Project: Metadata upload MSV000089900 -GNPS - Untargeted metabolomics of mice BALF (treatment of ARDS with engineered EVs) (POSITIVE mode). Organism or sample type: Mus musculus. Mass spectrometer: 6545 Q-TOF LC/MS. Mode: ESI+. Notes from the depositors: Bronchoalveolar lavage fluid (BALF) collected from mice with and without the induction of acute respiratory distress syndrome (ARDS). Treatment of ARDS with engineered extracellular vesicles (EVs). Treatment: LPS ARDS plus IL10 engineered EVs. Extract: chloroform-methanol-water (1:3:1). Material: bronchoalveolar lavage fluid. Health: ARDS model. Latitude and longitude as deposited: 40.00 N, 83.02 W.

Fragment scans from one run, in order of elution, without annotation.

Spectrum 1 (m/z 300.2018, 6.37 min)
strong (>30%): 89.0590 133.0873
medium (5-30%): 197.1278 129.0620 86.0942 112.9906 249.8922 226.1264 177.1102 241.0868

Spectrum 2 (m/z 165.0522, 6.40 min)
strong (>30%): 165.0517 132.9591
medium (5-30%): 132.9026 88.9681 142.0295 118.9831 155.9003
weak (<5%): 88.9535 137.0053 133.0247

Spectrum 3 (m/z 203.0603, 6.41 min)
strong (>30%): 203.0611 185.0043
medium (5-30%): 152.9789 183.9363 170.9892 134.9426 128.9873 170.9168
weak (<5%): 193.0676 166.9940

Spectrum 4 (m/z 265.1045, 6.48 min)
strong (>30%): 265.1035 144.9881
medium (5-30%): 254.9493 194.9026 201.0580 162.0553 226.9008 226.0368 233.0158 161.0606

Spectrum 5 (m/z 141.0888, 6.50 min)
strong (>30%): 76.9284 79.0132 95.0842 108.9772
medium (5-30%): 134.9442 95.0082 109.0061

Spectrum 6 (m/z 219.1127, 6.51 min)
strong (>30%): 167.8786 216.8790 58.9531 182.9996 142.9841 75.0419 112.9920 174.8785 61.0398 154.9746

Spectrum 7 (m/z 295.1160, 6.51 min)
strong (>30%): 295.1159
weak (<5%): 262.9839 176.9633 162.0388 84.9592 278.9529 172.0603 279.0672 276.8455 277.0001

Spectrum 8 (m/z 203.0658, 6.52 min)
strong (>30%): 203.0655 170.9924
medium (5-30%): 185.0070 154.9792 152.9795 166.9922
weak (<5%): 185.0515 184.9393 155.1271 171.9176

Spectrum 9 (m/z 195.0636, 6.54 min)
strong (>30%): 84.9605 147.0229 97.0297
medium (5-30%): 130.9475 177.0355 148.9598 136.9275 149.1073 130.9930 130.9673

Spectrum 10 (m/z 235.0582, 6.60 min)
strong (>30%): 235.0584
medium (5-30%): 184.0269 215.0415 202.9509 159.9419
weak (<5%): 175.9368 217.0403 215.0962

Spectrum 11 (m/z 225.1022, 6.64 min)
strong (>30%): 84.9590 160.9379 97.0287 190.9304 162.9786 192.9387 149.0666 84.0431 61.0092 170.9692

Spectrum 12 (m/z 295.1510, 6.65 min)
strong (>30%): 162.0416
medium (5-30%): 88.0211 163.0409
weak (<5%): 81.0347 231.9967 248.9308 212.9209 232.9500 243.0044 276.9103

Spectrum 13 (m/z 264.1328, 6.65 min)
strong (>30%): 264.1316
medium (5-30%): 246.8893 239.8900 216.0081
weak (<5%): 199.9362 245.9667 232.9066 87.0437 204.0639 246.9686

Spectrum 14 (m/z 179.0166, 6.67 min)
strong (>30%): 131.0093 147.0018 132.9753 68.9809 73.0651 134.0625 116.9917 116.9332
medium (5-30%): 151.0749 133.0179

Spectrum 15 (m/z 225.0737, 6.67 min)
strong (>30%): 172.9804 188.9317 225.0705 172.9327 86.0969 130.0665 152.0637 95.0474 116.9318 175.0242

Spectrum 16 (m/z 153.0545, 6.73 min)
strong (>30%): 88.9523 135.0909 153.0557
medium (5-30%): 121.0060 84.9624 109.0784 91.0532 134.9638 107.0590 134.0840

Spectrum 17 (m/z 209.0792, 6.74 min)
strong (>30%): 209.0783
weak (<5%): 177.0518 176.9078 176.9691 51.9384 130.9620 144.9785 162.9921 166.0585

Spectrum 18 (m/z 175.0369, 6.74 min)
strong (>30%): 56.9656 84.9590 67.0559 100.9904 68.9978 69.0700 126.9577 135.9770 112.9801 129.0205

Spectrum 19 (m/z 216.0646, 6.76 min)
strong (>30%): 216.0626 81.0323 174.8730 158.8983 127.0447 83.0516 154.9480 153.9140 152.9046 206.1141

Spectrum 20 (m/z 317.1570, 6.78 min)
strong (>30%): 317.1569
medium (5-30%): 188.0701 235.0291
weak (<5%): 256.9330 299.0437 225.1156 167.0355 59.0486 195.0313 252.8714

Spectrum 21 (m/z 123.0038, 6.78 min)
strong (>30%): 58.9536 90.9798 75.0020 76.9973 90.9035
medium (5-30%): 69.0321 104.9560 93.0715 92.9944 62.9811

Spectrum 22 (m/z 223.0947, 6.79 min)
strong (>30%): 223.0930 84.9590 118.9277 162.9227 69.0545 190.9424 177.0200 190.8483 186.9689 97.0312

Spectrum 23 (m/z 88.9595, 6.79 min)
strong (>30%): 60.9863 86.9519 58.9716 60.9738 65.9750 57.0701 71.9280
medium (5-30%): 59.0078 60.9486 56.9443

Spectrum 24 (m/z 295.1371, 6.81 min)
strong (>30%): 162.0417 120.0823
medium (5-30%): 166.0869 88.0212 84.0438 232.0964 249.0067 131.0584 163.0433
weak (<5%): 235.8914

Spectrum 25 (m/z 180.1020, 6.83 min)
strong (>30%): 180.1003
medium (5-30%): 149.0036 149.9575
weak (<5%): 163.0726 148.0171 163.9059 162.9353 154.9436 162.1261 138.1169

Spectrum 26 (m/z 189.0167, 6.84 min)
strong (>30%): 74.9286 145.0137 129.0145 115.0714 84.9587 88.0072 160.9901 99.0059 87.0413
medium (5-30%): 139.0061

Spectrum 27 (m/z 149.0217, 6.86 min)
strong (>30%): 116.9863 84.9596
medium (5-30%): 149.0231
weak (<5%): 121.0088 130.9662

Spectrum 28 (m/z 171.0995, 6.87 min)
strong (>30%): 122.9680 121.0040 171.1001
medium (5-30%): 138.9635 152.9797 61.0389 74.9300 104.9560 120.9535 139.0194

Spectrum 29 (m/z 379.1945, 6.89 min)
strong (>30%): 379.1949
weak (<5%): 372.2091 355.9937 346.0456 361.0747 356.0518 348.0367 180.0975 331.0826 348.6520

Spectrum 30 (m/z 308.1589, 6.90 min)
strong (>30%): 308.1587
medium (5-30%): 271.9074 292.9764 86.0949 299.3583 158.1172 299.0375 244.9176 290.2083 155.0651

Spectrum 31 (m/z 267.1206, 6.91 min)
strong (>30%): 209.0818 267.1179
medium (5-30%): 136.9303 198.9293 216.9434 96.0194 58.9598 179.0680 212.9450 179.1043

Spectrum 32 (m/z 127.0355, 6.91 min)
strong (>30%): 95.0074 79.0126 77.0004
medium (5-30%): 69.9557 84.0787 58.0652 94.9002 68.9835 109.0201 116.9310

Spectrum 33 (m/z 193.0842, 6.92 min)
strong (>30%): 193.0847
medium (5-30%): 160.9828 146.9748 84.9629 119.9177 128.9586 157.0504 177.0313 174.9684
weak (<5%): 175.0670

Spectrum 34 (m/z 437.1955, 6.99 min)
strong (>30%): 437.1983
medium (5-30%): 375.1796 419.1881 70.0635 393.1905 372.0563 136.9874
weak (<5%): 351.3135 391.1454 330.0224

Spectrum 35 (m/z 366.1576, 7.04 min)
strong (>30%): 322.1290 348.1704 57.0687 234.0712 228.1441 288.0705 330.9058 166.0850 100.0758
medium (5-30%): 278.1004

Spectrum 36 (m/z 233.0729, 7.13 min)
strong (>30%): 187.0649 70.9794 129.0231 233.0723
medium (5-30%): 112.9899 126.0914 96.9982 174.8932 147.0567 188.0636

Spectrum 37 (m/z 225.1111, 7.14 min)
strong (>30%): 225.1089 84.9603
medium (5-30%): 207.0964 189.0155 111.0038 107.0364 160.9378 172.9318 210.0026 189.9266

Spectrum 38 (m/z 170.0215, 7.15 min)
strong (>30%): 120.0071 134.0266 138.0194 142.1237
medium (5-30%): 112.0747 85.9454 119.0111 122.9706 85.9547 138.9644

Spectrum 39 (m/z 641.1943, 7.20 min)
strong (>30%): 447.1150 253.0332
medium (5-30%): 448.1139
weak (<5%): 195.0935 560.1725 429.0759

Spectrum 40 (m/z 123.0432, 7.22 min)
strong (>30%): 68.0362 123.0435 53.0123 54.0200
medium (5-30%): 95.0091 53.0030 90.9054 75.0030 58.9523 90.9744

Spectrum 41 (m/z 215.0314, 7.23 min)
strong (>30%): 215.0313
weak (<5%): 195.0889

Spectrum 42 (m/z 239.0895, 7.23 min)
strong (>30%): 239.0916 179.0665 174.9579 193.0801 84.9570 193.1043 151.0794
medium (5-30%): 194.0229 180.0042 70.9807

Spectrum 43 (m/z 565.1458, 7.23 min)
strong (>30%): 371.0681 176.9864 279.0403 269.0108
medium (5-30%): 270.0176 463.0950 274.0229 195.0872 252.0387 506.2281

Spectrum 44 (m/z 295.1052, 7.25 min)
strong (>30%): 263.0632 219.0732
medium (5-30%): 264.0632 220.0744 235.0699 207.0976
weak (<5%): 84.9597 132.0418 251.0190 198.9107

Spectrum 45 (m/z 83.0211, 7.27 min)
strong (>30%): 83.0217
medium (5-30%): 54.9475 55.0521 56.0475 55.0278

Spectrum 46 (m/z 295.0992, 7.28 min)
strong (>30%): 263.0639 219.0739
medium (5-30%): 251.0229 220.0737 249.0061 207.1038
weak (<5%): 277.1303 195.0817 238.9009 264.0652

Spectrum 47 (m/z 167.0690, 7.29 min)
strong (>30%): 84.9579 88.9528 104.9498 106.9742 120.9532 102.9328 103.0097 135.0221
medium (5-30%): 136.9800 123.0992

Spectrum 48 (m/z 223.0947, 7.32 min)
strong (>30%): 223.0951 205.0818 98.0678 56.9657 84.9600 163.0595
medium (5-30%): 204.9620 154.9755 176.9902 124.9919

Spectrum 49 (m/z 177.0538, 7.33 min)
strong (>30%): 84.9600
medium (5-30%): 81.9606 56.9641 151.9261 98.9845 116.0314 83.9742 74.9312 94.9968 134.0973

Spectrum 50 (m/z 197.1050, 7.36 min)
strong (>30%): 136.9313 169.0168 179.1081 165.9335 152.0674 166.9476 164.9967 168.9054
medium (5-30%): 111.0802 179.0668

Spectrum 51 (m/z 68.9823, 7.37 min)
strong (>30%): 58.0749

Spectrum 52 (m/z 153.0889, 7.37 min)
strong (>30%): 88.9520 93.0338 100.9301 88.9814 122.9665
medium (5-30%): 121.0047 91.0328 90.9961 105.0120 54.9863

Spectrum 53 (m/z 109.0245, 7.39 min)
strong (>30%): 109.0243
medium (5-30%): 76.9274 90.9781 79.0117 81.0720 99.0312
weak (<5%): 67.0519 59.0055

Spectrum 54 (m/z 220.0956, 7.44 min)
strong (>30%): 220.0947
medium (5-30%): 174.9922 188.0043 203.1301 202.9439 211.9230 183.9981 195.0844 84.9603 210.8795

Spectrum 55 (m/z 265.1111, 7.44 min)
strong (>30%): 119.0849 230.1145 150.9499 158.9980 247.1104 180.0923 200.9658 187.9468 106.0631 74.9321

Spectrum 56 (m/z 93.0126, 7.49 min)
strong (>30%): 93.0134
medium (5-30%): 75.0026
weak (<5%): 60.9512 74.9281 75.0351

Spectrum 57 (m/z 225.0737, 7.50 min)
strong (>30%): 225.0698
medium (5-30%): 188.9200 207.1004 160.9407 193.1304 147.0919 181.0512 192.9397 196.8482 207.0144

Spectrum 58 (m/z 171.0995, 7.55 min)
strong (>30%): 122.9703 121.0049 120.9533 138.9634 135.0210
medium (5-30%): 67.0529 171.0994 102.9425 111.9435 93.9670

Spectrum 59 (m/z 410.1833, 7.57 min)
strong (>30%): 410.1894
medium (5-30%): 230.0167 79.0516 304.9377 205.0944 100.0731 252.0820 308.0663 206.1132 262.0391

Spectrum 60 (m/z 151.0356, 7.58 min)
strong (>30%): 151.0359 133.0244
medium (5-30%): 118.9863 103.0143 116.9886 134.9732 119.0071 58.9545 84.9604
weak (<5%): 120.9878

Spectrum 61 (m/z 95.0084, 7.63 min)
strong (>30%): 95.0098
medium (5-30%): 76.9966
weak (<5%): 75.0008 76.9264 56.9606 92.9935

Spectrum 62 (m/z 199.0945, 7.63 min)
strong (>30%): 199.0932 105.0096 166.9400 180.9740 84.9581
medium (5-30%): 152.8993 166.9569 55.9327 113.0971 102.9396

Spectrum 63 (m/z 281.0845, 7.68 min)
strong (>30%): 281.0810
medium (5-30%): 248.9720 262.9846 264.0604 263.0685 123.0395
weak (<5%): 179.1007 216.8258 230.9530 264.0098

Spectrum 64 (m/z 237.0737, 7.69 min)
strong (>30%): 81.0328 237.0743 84.9610 172.9356 130.8877 124.9925 191.1039 173.9542
medium (5-30%): 86.0984 147.0444

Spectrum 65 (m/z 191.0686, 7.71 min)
strong (>30%): 84.9589 172.9330 56.9652 55.0000 94.0639
medium (5-30%): 136.9303 97.0280 173.0098 126.9999 139.0061

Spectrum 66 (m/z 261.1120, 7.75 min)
strong (>30%): 98.9740 261.1106 72.0428 158.0620 173.0967 210.9299 174.0587 84.9594 118.0148 157.0406

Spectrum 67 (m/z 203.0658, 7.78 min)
strong (>30%): 203.0684
medium (5-30%): 185.0061 170.9903
weak (<5%): 187.9222 157.0823 170.9167 171.0360 122.9707 157.0545 185.9915

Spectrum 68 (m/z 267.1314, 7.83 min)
strong (>30%): 267.1303
medium (5-30%): 248.9686 168.0612
weak (<5%): 249.1118 234.9479 222.1103 235.0271 185.0925 257.8690 249.0054

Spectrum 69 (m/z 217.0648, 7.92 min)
strong (>30%): 84.9602 127.0078 166.9928 186.0599 170.9352 56.9646 182.9942 81.0319 130.9997 116.9852

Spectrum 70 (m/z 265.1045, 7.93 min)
strong (>30%): 265.1062
medium (5-30%): 205.0821 205.9005 249.0135
weak (<5%): 239.8748 194.9644 248.1243 230.8177 247.8789 233.0338

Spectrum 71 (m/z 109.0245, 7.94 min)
strong (>30%): 109.0256
medium (5-30%): 79.0142 92.9841 107.0046 84.9554 56.9628 81.0691 76.9951 76.9303
weak (<5%): 95.0082

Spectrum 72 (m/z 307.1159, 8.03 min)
strong (>30%): 307.1172
medium (5-30%): 204.9064 114.1385 274.0542 217.8689 58.0630 84.0454 229.0985 289.1911 261.0446

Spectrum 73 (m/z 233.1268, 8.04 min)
strong (>30%): 233.1276 196.8967 182.8635 136.9345 108.0108 81.9475 97.0289 200.9695 143.0185
medium (5-30%): 160.9406

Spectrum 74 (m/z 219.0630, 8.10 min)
strong (>30%): 219.0632
medium (5-30%): 187.0005 168.9602 168.9965 84.9589
weak (<5%): 90.9764 201.0121 196.9368 172.9678 196.0374

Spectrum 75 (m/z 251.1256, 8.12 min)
strong (>30%): 251.1277 193.0831 60.0800
medium (5-30%): 197.9713 207.1078 214.9436 123.0429 125.0415 142.9832 128.9665

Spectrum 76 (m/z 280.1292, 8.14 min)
strong (>30%): 280.1288
medium (5-30%): 248.9634 230.9521
weak (<5%): 262.9779 209.9948 255.8766 254.8848 265.0265 235.1031 248.8687

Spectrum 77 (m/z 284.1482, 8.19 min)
strong (>30%): 284.1469
medium (5-30%): 209.1111 145.0482 121.0651 269.0612 252.9487 251.9617
weak (<5%): 197.1693 266.1158 251.8780

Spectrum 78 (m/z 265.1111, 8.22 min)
strong (>30%): 265.1107 207.9356 182.0842 140.9154 200.9346 61.0380 187.0031 204.9926 232.9199 74.9301

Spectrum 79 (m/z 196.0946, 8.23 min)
strong (>30%): 196.0929 101.9380 138.0641 86.0613 159.9985
medium (5-30%): 175.0585 148.9663 148.0240 92.9992 79.0555

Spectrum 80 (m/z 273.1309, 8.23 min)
strong (>30%): 273.1300 231.0671 201.0400 111.9769 157.0506
medium (5-30%): 237.0184 174.1008 213.0825 214.9132 163.0903

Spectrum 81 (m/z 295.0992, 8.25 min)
strong (>30%): 84.9587 249.0892
medium (5-30%): 226.9012 182.9365 249.0400 230.9444 250.1007 239.0502 230.9285 149.0401

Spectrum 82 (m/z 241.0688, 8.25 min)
strong (>30%): 162.9366 176.9260 131.0296 153.0509 157.0522 84.9595 241.0651 56.9644 149.0615 210.0054

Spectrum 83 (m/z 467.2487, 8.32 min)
strong (>30%): 467.2448 435.2217
medium (5-30%): 399.9385 393.1945 362.0375 386.0139
weak (<5%): 378.9255 449.1941 435.1645 339.1172

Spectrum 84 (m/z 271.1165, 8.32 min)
strong (>30%): 271.1130 220.9298 102.9965 87.0790 202.0148 84.9597 127.0869 169.0138 208.9392 227.0995

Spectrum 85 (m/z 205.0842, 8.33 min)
strong (>30%): 154.9754 124.9649
medium (5-30%): 169.9872 177.0653 168.9907 172.9867 85.0243 128.9378 186.9134 140.9596

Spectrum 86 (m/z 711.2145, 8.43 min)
strong (>30%): 497.2283
medium (5-30%): 498.2289 711.2156
weak (<5%): 432.4182 453.1985

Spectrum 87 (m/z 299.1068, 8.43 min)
strong (>30%): 299.1079
medium (5-30%): 220.8813 263.0826 100.1110 152.0332 249.0015 266.8665 217.9129 248.8808 231.0179

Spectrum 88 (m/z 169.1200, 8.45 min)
strong (>30%): 136.9314
medium (5-30%): 118.9254 151.0782 119.0087 133.0224 169.1178 90.9504 120.9674 109.0628 68.9808

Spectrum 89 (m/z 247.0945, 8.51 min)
strong (>30%): 247.0983
medium (5-30%): 214.9214 229.0115 170.9263 214.9970 228.9911 237.9243 214.9642 215.1180 215.0224

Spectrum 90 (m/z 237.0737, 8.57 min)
strong (>30%): 84.0432 127.0063 121.0312 227.1001 160.9735 204.8868 190.9369 129.0518 181.9467 237.0722

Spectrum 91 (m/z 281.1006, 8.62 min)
strong (>30%): 281.1010
medium (5-30%): 248.9680 262.9886 248.9433 264.1371
weak (<5%): 235.0061 249.0399 249.9590 216.9247 191.0647

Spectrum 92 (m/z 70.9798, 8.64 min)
strong (>30%): 71.0493
medium (5-30%): 70.9801
weak (<5%): 71.0117 70.9424 71.0940

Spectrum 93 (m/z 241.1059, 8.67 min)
strong (>30%): 241.1053 151.0202 180.9943
medium (5-30%): 144.0586 181.0495 165.0575 205.8657 223.0967 181.0718 193.0621

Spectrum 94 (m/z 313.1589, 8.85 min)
strong (>30%): 313.1613
medium (5-30%): 281.0820 290.1048 298.0259
weak (<5%): 281.0294 276.9186 295.0189 294.8902 244.8558 280.9545

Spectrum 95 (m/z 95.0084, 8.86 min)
strong (>30%): 95.0084
medium (5-30%): 76.9983 82.9619
weak (<5%): 84.9593

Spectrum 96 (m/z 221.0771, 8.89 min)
strong (>30%): 193.9037 202.9909 188.9147 84.9592 133.0664 193.0816 153.0071 158.1003 56.9630 132.9977

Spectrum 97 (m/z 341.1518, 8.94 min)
strong (>30%): 341.1553 209.0793 323.1498 84.9603
medium (5-30%): 139.0739 99.0795 183.0607 206.1118 165.0304 309.0632

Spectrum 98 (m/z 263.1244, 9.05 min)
strong (>30%): 263.1275
medium (5-30%): 213.9426 214.1407 152.0597 84.9589 190.1244 71.0494 201.0533 212.9521 219.0746

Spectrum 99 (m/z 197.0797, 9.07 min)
strong (>30%): 120.9310 84.0431 152.0387 179.1548 179.0501 132.9034 150.9514
medium (5-30%): 139.0034 178.9040 99.0383

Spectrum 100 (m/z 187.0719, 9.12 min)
strong (>30%): 136.9313 168.9903 166.0201 56.9641 79.0538 84.0412 106.9549 178.8807
medium (5-30%): 138.9782 139.9231

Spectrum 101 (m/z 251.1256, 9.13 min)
strong (>30%): 251.1261
medium (5-30%): 219.0619 234.9543 233.0623
weak (<5%): 233.0181 234.0691 212.9220 243.0621 232.9593 163.1074

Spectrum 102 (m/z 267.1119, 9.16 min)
strong (>30%): 203.0036 163.0372 221.0401 101.0757 202.8004 206.9400 159.0049 107.0510 216.9360 161.0271

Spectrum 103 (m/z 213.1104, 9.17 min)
strong (>30%): 195.0321 181.0823 195.0979 195.1470 150.9461
medium (5-30%): 123.0162 139.0110 177.0336 130.9597 86.9893

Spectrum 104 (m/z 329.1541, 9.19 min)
strong (>30%): 329.1566 283.0741
medium (5-30%): 183.0617 180.0400 240.9161 197.0784 265.1024 233.0519 101.0599 269.0817

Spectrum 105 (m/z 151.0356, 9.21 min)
strong (>30%): 103.0147 133.0236
medium (5-30%): 84.9581 88.9974 100.9562 83.0171 86.9585 81.0680 90.9823 90.9555

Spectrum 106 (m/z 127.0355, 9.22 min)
strong (>30%): 127.0347 109.0247 95.0078
medium (5-30%): 79.0129 70.9793 101.9681 58.9583 100.9706 94.9734
weak (<5%): 75.0005

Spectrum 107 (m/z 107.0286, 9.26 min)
strong (>30%): 107.0281
medium (5-30%): 77.0174 74.9309 89.0165 97.9593
weak (<5%): 84.9583 59.0081 105.0118 69.9807 74.9671

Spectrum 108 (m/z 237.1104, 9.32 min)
strong (>30%): 218.9377 192.8966 237.1116 162.9274 123.0408 139.0051 160.9832 170.9337 130.8909 55.0531

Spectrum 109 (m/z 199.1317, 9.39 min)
strong (>30%): 199.1307 73.0270 181.0537
medium (5-30%): 84.9608 159.9259 120.9526 79.0516 181.0818 148.9449 180.9771

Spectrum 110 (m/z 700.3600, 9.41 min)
strong (>30%): 700.3575
medium (5-30%): 698.3719 697.8596 677.9246 538.7399 690.8511 592.5840 694.9014 695.8107 654.3006

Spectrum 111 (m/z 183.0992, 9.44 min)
strong (>30%): 136.9331 109.0616 133.0262 118.9213 137.0765 164.9861 97.0660 128.9855 103.0140 99.0389

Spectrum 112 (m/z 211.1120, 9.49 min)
strong (>30%): 84.9600 174.9251 178.9573 108.9553 167.1048 174.8757 141.0651 136.0476
medium (5-30%): 125.0222 149.0143

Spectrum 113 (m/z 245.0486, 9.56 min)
strong (>30%): 213.0976
medium (5-30%): 109.1003 227.0382 189.0602 180.8810 213.0354 197.0237 92.0468 195.0866 127.0231

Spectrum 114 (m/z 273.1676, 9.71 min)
strong (>30%): 273.1677
weak (<5%): 242.0540 264.0148 175.0700 241.0322 240.9296 255.0535 255.0306 248.2437 240.9099

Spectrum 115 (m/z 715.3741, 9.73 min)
strong (>30%): 715.3735
medium (5-30%): 710.9824 704.3678 702.7353 712.5522 712.8065 711.5093 713.7287
weak (<5%): 711.2668 702.8772

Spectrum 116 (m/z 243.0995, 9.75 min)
strong (>30%): 125.0557 224.9052 173.0048 201.0547 197.0530 164.9856 196.9837 192.9351 210.9938 215.1239

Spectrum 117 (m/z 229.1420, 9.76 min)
strong (>30%): 229.1396 185.1003
medium (5-30%): 165.0576 164.9284 58.0638 165.0044 155.1154 180.0412 197.0500 175.1094

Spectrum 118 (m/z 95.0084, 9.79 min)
strong (>30%): 95.0082
medium (5-30%): 92.9920 64.9973 74.9993
weak (<5%): 65.0215
